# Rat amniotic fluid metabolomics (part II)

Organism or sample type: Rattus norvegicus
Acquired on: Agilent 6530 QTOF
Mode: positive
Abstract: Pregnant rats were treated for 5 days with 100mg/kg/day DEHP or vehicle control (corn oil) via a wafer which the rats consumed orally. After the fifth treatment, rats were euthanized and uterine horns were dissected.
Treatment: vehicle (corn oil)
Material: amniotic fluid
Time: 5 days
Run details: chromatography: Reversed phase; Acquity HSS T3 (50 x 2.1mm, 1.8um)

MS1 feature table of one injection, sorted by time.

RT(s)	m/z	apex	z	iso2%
105	191.026	2.6e3	-	-
105	149.016	2.1e3	-	-
105	113.524	1.9e3	-	-
105	115.039	4.9e3	-	-
105	184.030	2.6e3	-	-
105	205.076	2.4e3	-	-
106	221.092	5.3e3	1	66
106	155.064	3.2e3	-	-
106	325.103	1.8e3	-	-
107	151.060	5.7e3	-	-
107	141.102	3.0e3	-	-
107	185.089	1.7e3	-	-
108	145.039	2.8e3	-	-
108	86.060	3.2e3	-	-
108	284.101	2.2e3	-	-
109	291.070	4.3e3	-	-
109	174.990	2.2e3	-	-
109	177.949	2.7e3	-	-
110	276.145	2.6e3	-	-
111	186.058	3.8e3	-	-
111	189.125	2.1e3	-	-
112	157.083	3.5e3	-	-
112	151.037	1.9e3	-	-
113	184.986	1.7e3	-	-
114	178.122	3.0e3	-	-
115	160.096	2.0e3	-	-
115	130.004	1.9e3	-	-
116	375.116	3.3e3	1	-
116	189.127	2.4e3	-	-
117	126.086	2.5e3	-	-
117	203.052	2.4e3	-	-
117	153.069	2.0e3	-	-
117	143.960	1.9e3	-	-
117	143.036	1.7e3	-	-
117	262.164	1.7e3	-	-
118	145.041	2.4e3	-	-
118	175.119	2.1e3	-	-
118	262.165	1.9e3	-	-
119	212.092	3.9e3	-	-
119	274.154	2.2e3	-	-
120	130.000	2.0e3	-	-
120	279.102	6.7e3	1	-
120	182.985	4.8e3	-	-
120	97.971	3.3e3	-	-
121	144.063	1.7e3	-	-
121	144.987	2.1e3	-	-
122	158.003	5.0e3	-	-
122	110.010	4.1e3	-	-
125	142.097	4.9e3	-	-
125	113.523	2.1e3	-	-
126	136.068	2.0e3	-	-
128	155.081	3.3e3	-	-
128	201.009	1.7e3	-	-
130	187.040	4.4e3	-	-
130	227.138	2.8e3	-	-
130	94.065	2.1e3	-	-
130	201.007	1.8e3	-	-
131	196.028	4.6e3	-	-
131	240.085	2.1e3	-	-
131	161.018	3.5e3	-	-
132	212.003	1.9e3	-	-
133	101.060	2.0e3	-	-
133	203.051	2.8e3	-	-
133	185.041	2.3e3	-	-
134	241.154	3.2e3	-	-
134	151.094	1.9e3	-	-
134	96.962	1.9e3	-	-
134	201.010	1.8e3	-	-
135	190.143	1.7e3	-	-
135	245.150	4.2e3	-	-
135	198.075	2.0e3	-	-
136	226.108	3.5e3	-	-
136	140.068	2.2e3	-	-
136	143.996	2.1e3	-	-
136	184.092	2.1e3	-	-
137	217.154	1.8e3	-	-
137	147.068	1.7e3	-	-
139	167.013	4.9e3	-	-
139	298.114	1.9e3	-	-
139	130.005	1.8e3	-	-
139	145.044	1.7e3	-	-
140	279.101	7.3e3	1	-
140	132.003	3.0e3	-	-
141	143.959	1.7e3	-	-
141	126.981	4.9e3	-	-
142	128.071	1.8e3	-	-
145	172.061	1.9e3	-	-
146	175.083	1.9e3	-	-
147	123.001	1.7e3	-	-
147	93.039	1.7e3	-	-
148	148.042	4.3e3	-	-
148	331.132	2.8e3	1	-
148	265.975	1.7e3	-	-
148	204.005	3.3e3	-	-
148	397.077	2.1e3	-	-
148	572.116	2.0e3	1	-
148	765.201	1.7e3	1	-
149	369.079	6.4e3	-	-
149	578.130	3.6e3	1	-
149	107.017	3.3e3	-	-
149	178.088	2.0e3	-	-
149	467.052	2.0e3	-	-
149	210.015	5.9e3	-	-
149	556.149	4.8e3	1	-
150	320.063	6.9e3	1	-
150	298.081	4.5e3	1	-
151	237.052	4.6e3	-	-
151	182.950	3.8e3	-	-
151	239.046	3.6e3	-	-
151	175.084	2.1e3	-	-
152	157.969	4.2e3	-	-
152	194.082	2.8e3	-	-
154	563.219	2.8e3	-	-
156	215.139	1.9e3	-	-
156	144.986	1.7e3	-	-
157	90.977	1.7e3	-	-
157	119.049	6.0e3	-	-
157	372.136	5.6e3	-	-
157	225.055	2.4e3	-	-
157	200.001	2.3e3	-	-
158	168.583	4.8e3	-	-
158	218.117	3.9e3	2	-
158	305.087	2.8e3	1	-
158	374.134	1.9e3	-	-
158	110.541	1.8e3	-	-
158	90.029	2.0e3	-	-
160	158.003	5.0e3	-	-
160	130.085	3.0e3	-	-
160	147.113	1.8e3	-	-
161	132.102	7.7e3	-	-
161	116.070	3.2e3	-	-
161	195.113	2.8e3	-	-
161	145.042	1.9e3	-	-
161	184.989	1.7e3	-	-
162	129.979	1.9e3	-	-
162	144.988	1.9e3	-	-
162	146.113	1.8e3	-	-
163	129.054	2.7e3	-	-
163	151.037	1.9e3	-	-
163	147.109	1.8e3	-	-
164	182.985	4.7e3	-	-
164	127.050	2.3e3	-	-
164	265.079	1.8e3	-	-
165	194.118	4.2e3	-	-
165	261.145	2.0e3	-	-
165	261.142	1.7e3	-	-
166	146.081	3.7e3	-	-
166	129.057	2.6e3	-	-
166	114.055	1.9e3	-	-
167	157.084	3.1e3	-	-
167	167.085	1.9e3	-	-
168	169.096	5.6e3	-	-
168	211.108	3.5e3	-	-
168	177.950	1.7e3	-	-
169	199.107	5.0e3	1	-
169	86.097	3.8e3	-	-
169	221.091	3.3e3	1	-
170	152.068	3.8e3	-	-
170	72.081	2.1e3	-	-
170	139.964	1.8e3	-	-
170	118.086	4.6e3	-	-
170	144.987	2.1e3	-	-
171	328.139	3.5e3	-	-
172	61.008	2.3e3	-	-
173	170.988	1.8e3	-	-
173	129.979	2.2e3	-	-
173	203.035	1.9e3	-	-
173	143.036	1.7e3	-	-
174	126.982	5.5e3	-	-
174	189.124	4.2e3	1	-
174	143.996	2.1e3	-	-
174	167.082	1.8e3	-	-
174	254.136	1.9e3	-	-
174	191.080	1.8e3	-	-
175	267.079	5.0e3	-	-
175	202.142	2.8e3	-	-
175	140.068	2.7e3	-	-
175	198.072	2.3e3	-	-
175	136.044	1.7e3	-	-
176	184.991	2.0e3	-	-
177	299.091	3.4e3	-	-
177	227.138	4.2e3	-	-
177	187.036	2.7e3	-	-
177	264.083	2.7e3	-	-
178	202.139	4.9e3	-	-
179	326.146	3.6e3	1	-
179	261.147	2.1e3	-	-
179	188.569	2.1e3	-	-
180	299.094	2.9e3	-	-
180	223.109	2.0e3	-	-
180	144.000	1.9e3	-	-
180	203.028	1.8e3	-	-
181	128.071	1.9e3	-	-
182	158.008	4.9e3	-	-
184	171.063	4.4e3	-	-
184	258.214	1.9e3	-	-
184	261.144	3.7e3	1	-
184	247.128	2.8e3	-	-
184	145.041	1.8e3	-	-
185	178.118	2.3e3	-	-
186	315.063	2.2e3	-	-
187	419.182	3.2e3	1	-
187	158.029	3.1e3	-	-
188	146.117	5.3e3	-	-
188	151.050	2.2e3	-	-
188	116.029	1.9e3	-	-
190	319.035	2.2e3	-	-
190	263.197	1.8e3	-	-
191	126.980	4.5e3	-	-
192	151.045	2.3e3	-	-
193	129.979	1.9e3	-	-
193	155.118	2.0e3	-	-
194	520.177	4.5e3	1	15
194	156.046	2.3e3	-	-
195	279.083	2.0e3	-	-
195	142.062	2.2e3	-	-
195	127.996	1.7e3	-	-
196	299.092	6.8e3	-	-
196	315.064	3.5e3	-	-
196	184.097	2.7e3	-	-
196	134.061	2.3e3	-	-
196	274.037	1.9e3	-	-
196	149.032	1.7e3	-	-
196	231.102	1.7e3	-	-
196	90.055	7.1e3	1	-
196	493.149	6.4e3	1	20
196	111.526	5.7e3	-	-
196	492.142	4.9e3	-	-
196	734.234	4.3e3	1	-
196	696.286	3.9e3	1	9
196	290.082	3.8e3	-	-
196	481.168	3.1e3	1	-
196	740.249	2.5e3	-	-
196	718.266	2.4e3	1	40
196	274.039	2.2e3	-	-
197	499.158	5.7e3	1	9
197	264.083	5.4e3	-	-
197	120.532	3.9e3	-	-
197	319.037	3.8e3	1	-
197	151.049	2.8e3	-	-
197	115.539	2.1e3	-	-
197	314.059	1.7e3	-	-
197	158.033	4.2e3	2	-
197	367.622	2.5e3	2	-
197	152.046	1.8e3	-	-
198	359.187	2.1e3	-	-
199	301.067	6.3e3	1	-
199	182.079	2.1e3	-	-
200	145.044	1.8e3	-	-
200	140.069	2.1e3	-	-
200	184.990	1.9e3	-	-
201	279.134	4.9e3	-	-
203	184.994	2.0e3	-	-
204	170.989	1.9e3	-	-
204	143.999	2.4e3	-	-
205	219.055	3.6e3	-	-
205	97.971	3.5e3	-	-
205	59.051	2.0e3	-	-
205	144.987	1.9e3	-	-
205	136.039	1.9e3	-	-
206	100.112	3.6e3	-	-
206	147.116	1.8e3	-	-
208	193.094	2.5e3	-	-
209	61.008	3.1e3	-	-
209	158.996	1.8e3	-	-
209	130.005	1.7e3	-	-
209	203.024	3.6e3	-	-
211	278.058	4.0e3	-	-
211	256.076	4.3e3	1	21
212	263.196	2.2e3	-	-
213	243.052	3.3e3	-	-
213	195.121	2.2e3	-	-
213	145.077	3.1e3	-	-
213	197.128	2.2e3	-	-
214	130.067	5.0e3	-	-
214	144.079	4.1e3	-	-
214	132.089	6.5e3	-	-
214	133.080	4.8e3	-	-
214	653.218	4.1e3	1	89
214	143.071	3.1e3	-	-
214	245.048	3.0e3	-	-
214	196.100	2.4e3	-	-
214	675.201	1.8e3	1	59
215	161.086	7.6e3	-	-
215	147.059	6.4e3	1	11
215	289.051	5.6e3	1	80
215	433.165	5.0e3	1	37
215	243.056	3.7e3	-	-
215	431.170	3.6e3	1	-
215	131.065	3.4e3	-	-
215	449.130	2.8e3	1	47
215	247.128	2.8e3	-	-
215	160.090	2.3e3	-	-
215	447.136	2.2e3	-	-
215	651.223	1.9e3	-	-
216	118.081	3.6e3	-	-
216	147.111	1.7e3	-	-
217	130.003	2.0e3	-	-
217	312.131	5.7e3	-	-
218	334.114	8.3e3	1	-
219	129.979	2.5e3	-	-
219	127.985	1.8e3	-	-
220	170.988	1.7e3	-	-
221	132.102	4.9e3	-	-
221	140.069	2.1e3	-	-
222	110.009	4.8e3	-	-
222	89.531	3.0e3	-	-
222	184.999	1.8e3	-	-
222	169.132	1.7e3	-	-
223	181.084	3.1e3	-	-
223	201.046	2.8e3	-	-
224	197.128	3.2e3	1	-
224	184.994	2.1e3	-	-
225	182.079	2.0e3	-	-
226	59.050	4.9e3	-	-
226	135.102	1.8e3	-	-
226	117.090	1.8e3	-	-
226	107.542	2.6e3	-	-
228	144.986	1.9e3	-	-
228	131.524	2.8e3	-	-
228	158.996	2.3e3	-	-
228	115.958	1.7e3	-	-
229	111.010	2.3e3	-	-
230	127.035	2.0e3	-	-
231	461.214	3.8e3	-	-
231	136.058	2.9e3	-	-
232	118.086	3.4e3	-	-
232	376.196	3.9e3	1	-
234	185.128	5.7e3	1	-
234	151.037	2.0e3	-	-
235	153.138	2.3e3	-	-
235	158.992	1.9e3	-	-
235	281.113	1.7e3	1	-
237	130.003	2.0e3	-	-
237	251.090	1.9e3	-	-
237	143.035	1.8e3	-	-
238	304.150	2.3e3	-	-
240	129.979	2.7e3	-	-
240	151.038	1.9e3	-	-
241	143.998	2.7e3	-	-
241	178.119	2.6e3	-	-
241	156.102	2.4e3	-	-
241	178.084	5.4e3	-	-
243	244.154	2.1e3	-	-
243	181.086	2.7e3	-	-
245	229.154	4.6e3	-	-
245	143.998	2.6e3	-	-
245	144.986	1.9e3	-	-
245	128.985	1.7e3	-	-
246	170.988	2.0e3	-	-
247	158.004	5.7e3	-	-
247	142.966	3.9e3	-	-
247	187.093	2.8e3	-	-
247	224.092	2.5e3	-	-
247	166.085	2.0e3	-	-
248	217.096	5.4e3	1	-
248	286.141	2.3e3	-	-
248	236.128	2.2e3	-	-
250	158.997	2.5e3	-	-
251	171.112	2.0e3	-	-
251	139.074	2.3e3	-	-
252	296.136	6.3e3	1	-
253	182.079	2.7e3	-	-
254	143.960	2.4e3	-	-
254	136.072	4.3e3	-	-
254	96.962	2.2e3	-	-
255	114.091	3.6e3	-	-
257	220.118	3.4e3	-	-
257	153.028	2.0e3	-	-
258	175.034	5.8e3	-	-
258	251.071	5.8e3	1	-
258	215.023	5.2e3	-	-
258	267.044	1.8e3	-	-
258	281.114	2.5e3	-	-
259	226.016	2.6e3	-	-
259	135.102	3.4e3	-	-
260	140.068	2.1e3	-	-
261	158.116	4.9e3	-	-
262	184.992	2.1e3	-	-
262	178.118	1.8e3	-	-
263	170.989	1.7e3	-	-
265	247.085	3.4e3	1	-
267	97.037	4.9e3	-	-
267	311.127	2.2e3	-	-
267	198.045	8.4e3	1	-
267	117.550	2.8e3	-	-
267	239.074	1.9e3	-	-
269	229.155	7.1e3	1	-
269	334.197	2.2e3	-	-
269	85.043	1.8e3	-	-
269	144.986	1.7e3	-	-
270	129.984	3.0e3	-	-
271	143.997	3.2e3	-	-
271	144.986	1.8e3	-	-
271	129.979	2.9e3	-	-
272	333.696	4.3e3	-	-
273	130.003	2.0e3	-	-
275	248.118	3.2e3	-	-
275	149.003	1.7e3	-	-
276	214.088	1.7e3	-	-
